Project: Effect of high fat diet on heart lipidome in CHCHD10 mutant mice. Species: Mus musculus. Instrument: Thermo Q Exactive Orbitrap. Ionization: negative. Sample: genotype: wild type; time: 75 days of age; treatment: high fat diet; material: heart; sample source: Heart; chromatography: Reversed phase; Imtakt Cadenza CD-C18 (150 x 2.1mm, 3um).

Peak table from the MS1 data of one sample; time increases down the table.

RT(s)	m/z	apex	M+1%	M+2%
901	1592.0676	3.1e5	74	44
901	944.5630	2.7e5	53	17
901	893.5678	2.1e5	40	17
901	719.4875	1.6e5	37	-
901	863.5639	1.1e5	-	-
901	866.5477	9.6e4	-	-
901	808.5499	7.6e4	-	-
901	847.4685	6.7e4	-	-
901	632.8855	3.6e4	-	-
902	991.4769	8.6e4	65	-
902	650.9493	7.0e4	-	-
902	710.4779	6.7e4	36	-
902	340.2030	5.0e4	-	-
902	896.5376	4.8e4	-	-
902	937.4397	4.6e4	-	-
902	1006.5318	4.4e4	-	-
902	978.5374	4.3e4	-	-
903	885.4865	1.2e5	34	-
903	786.5687	1.2e5	-	-
903	973.5932	4.7e4	-	-
903	929.4424	4.7e4	-	-
903	347.0396	3.7e4	-	-
905	1012.5503	7.4e4	-	-
905	695.9950	5.4e4	-	-
905	809.5527	4.3e4	-	-
905	1029.5392	4.1e4	-	-
905	483.0080	3.6e4	-	-
905	999.4271	3.5e4	-	-
906	1574.0216	4.3e5	107	65
906	916.4656	3.0e5	58	23
906	849.5047	2.4e5	50	16
906	1596.0019	1.5e5	126	66
906	984.4538	1.4e5	74	-
906	938.4574	1.1e5	-	-
906	973.4420	1.0e5	77	-
906	931.4378	8.7e4	67	-
906	594.4348	6.3e4	56	-
906	933.4528	6.1e4	-	-
906	961.5504	5.9e4	-	-
906	1001.4391	5.4e4	-	-
906	955.4455	5.3e4	-	-
906	864.5685	4.8e4	-	-
906	602.8920	3.8e4	-	-
906	1070.4142	3.7e4	-	-
907	526.4476	4.7e5	50	13
907	844.4667	3.0e5	57	34
907	884.4845	2.8e5	-	-
907	870.4693	2.5e5	-	-
907	990.4690	2.3e5	-	-
907	516.4186	1.3e5	47	39
907	869.5301	1.2e5	-	-
907	766.5796	1.1e5	27	-
907	912.4535	9.7e4	60	43
907	934.4385	9.6e4	80	-
907	1052.4408	8.1e4	60	-
907	900.4889	7.9e4	-	-
907	1542.0528	7.0e4	104	60
907	1058.4582	6.8e4	-	-
907	837.4909	6.7e4	-	-
907	1045.4224	5.2e4	-	-
907	995.5723	4.9e4	-	-
907	1041.4290	4.8e4	-	-
907	1003.4295	4.5e4	76	-
907	969.4741	4.5e4	-	-
907	1000.4293	3.9e4	-	-
907	617.4179	3.6e4	-	-
907	832.5506	3.3e4	-	-
908	906.4674	1.3e5	68	-
908	1007.4607	1.1e5	54	-
908	887.4596	7.0e4	-	-
908	1006.4435	5.9e4	-	-
908	1475.0603	5.2e4	79	-
908	633.8851	4.4e4	-	-
908	298.1565	3.5e4	-	-
909	939.4726	2.0e5	66	26
909	892.5314	7.7e4	-	-
909	1578.0239	4.4e4	-	-
909	833.5582	3.7e4	-	-
909	1075.4441	3.6e4	-	-
909	980.4422	3.5e4	-	-
909	1023.4327	3.3e4	-	-
910	765.5769	2.1e5	-	-
910	868.5320	1.3e5	-	-
910	750.5402	8.6e4	46	-
910	956.4613	6.9e4	43	-
910	778.5033	6.5e4	-	-
910	936.4371	6.0e4	-	-
910	793.5152	5.2e4	-	-
910	673.5270	4.0e4	-	-
910	860.4416	4.0e4	-	-
910	1069.4253	3.6e4	-	-
910	968.4759	3.5e4	-	-
910	689.0050	3.5e4	-	-
912	832.5139	2.1e5	-	-
912	758.4978	1.1e5	49	-
912	812.4852	8.6e4	-	-
912	764.5238	8.0e4	50	-
912	821.5348	6.0e4	-	-
912	723.5217	4.1e4	-	-
913	795.5185	2.6e5	51	20
913	805.4828	6.1e4	-	-
913	937.5201	3.7e4	-	-
914	1398.8106	6.8e4	78	-
914	744.4975	5.9e4	-	-
914	821.4706	5.6e4	-	-
914	834.5655	5.5e4	-	-
914	849.5476	5.1e4	-	-
916	804.4806	1.4e5	-	-
916	1098.5110	4.7e4	-	-
916	271.0545	3.7e4	-	-
916	635.8826	3.6e4	-	-
918	1568.0665	6.8e4	110	66
918	812.5238	4.2e4	-	-
919	996.5115	4.6e4	81	-
919	1037.4828	3.9e4	-	-
919	902.5114	3.8e4	91	-
920	900.5765	2.8e5	54	18
920	818.5315	2.3e5	39	-
920	956.5181	2.2e5	-	-
920	766.5389	2.0e5	-	-
920	910.5200	1.7e5	-	-
920	978.5096	1.1e5	-	-
920	974.4905	1.0e5	53	-
920	1014.5009	7.9e4	-	-
920	1047.5115	7.2e4	68	-
920	967.6393	5.7e4	62	-
920	1042.4833	5.2e4	92	-
920	806.5348	4.1e4	-	-
920	1008.5298	3.6e4	-	-
921	962.5353	4.7e5	56	-
921	911.5373	3.8e5	59	-
921	858.5651	2.7e5	41	11
921	784.5138	2.1e5	41	-
921	878.5310	2.1e5	55	-
921	886.5164	1.8e5	41	-
921	979.5250	1.5e5	62	-
921	1030.5237	1.5e5	64	72
921	823.5501	1.5e5	-	-
921	1024.5057	1.5e5	-	-
921	1026.5092	1.1e5	-	-
921	1092.4924	8.1e4	-	-
921	946.5221	8.1e4	54	-
921	952.5045	7.1e4	79	-
921	206.6425	5.5e4	-	-
921	206.8927	4.8e4	-	-
921	1082.4817	3.7e4	-	-
922	885.5188	9.0e4	-	-
922	971.4949	8.2e4	60	69
922	940.5404	6.9e4	81	-
922	870.5849	6.7e4	-	-
922	970.4927	4.3e4	-	-
923	958.5214	1.5e5	51	-
923	820.5117	1.5e5	41	-
923	299.2589	4.1e4	-	-
923	930.4880	3.6e4	-	-
923	926.5464	3.3e4	-	-
924	957.5217	1.1e5	-	-
924	767.5411	9.9e4	-	-
924	1025.5104	8.9e4	-	-
924	207.1432	6.8e4	-	-
924	1033.5314	5.1e4	-	-
924	949.5229	5.0e4	-	-
924	1094.4967	4.9e4	-	-
926	964.5387	4.0e5	45	16
926	913.5405	3.9e5	41	12
926	817.5361	3.1e5	-	-
926	981.5262	1.2e5	44	-
926	1049.5138	6.2e4	-	-
926	976.4913	5.8e4	-	-
926	1041.4917	5.3e4	-	-
926	1039.4842	4.2e4	92	-
927	928.5272	1.1e5	-	-
927	969.4915	8.6e4	-	-
927	1013.4951	7.7e4	-	-
927	954.5059	7.0e4	54	-
927	1048.5044	4.9e4	-	-
927	1110.4707	4.0e4	-	-
927	1093.4961	3.8e4	-	-
928	812.5467	4.0e5	66	17
928	948.5228	8.7e4	-	-
928	1597.0541	8.5e4	75	-
928	880.5348	7.5e4	-	-
928	1027.5136	5.6e4	-	-
928	888.5207	5.5e4	-	-
928	277.1442	4.2e4	-	-
928	943.5467	3.7e4	-	-
929	1527.0627	1.9e5	78	52
929	926.5917	1.6e5	59	26
929	790.5395	1.1e5	-	-
929	836.5220	8.5e4	-	-
929	749.5180	7.7e4	-	-
929	686.4771	6.8e4	50	-
929	945.5661	6.5e4	-	-
930	689.4761	1.3e5	36	-
930	1575.0689	1.3e5	84	51
930	1595.0473	5.2e4	-	-
930	379.2681	4.5e4	-	-
930	759.5658	3.6e4	-	-
931	843.4797	1.4e5	43	26
931	909.5504	8.8e4	78	-
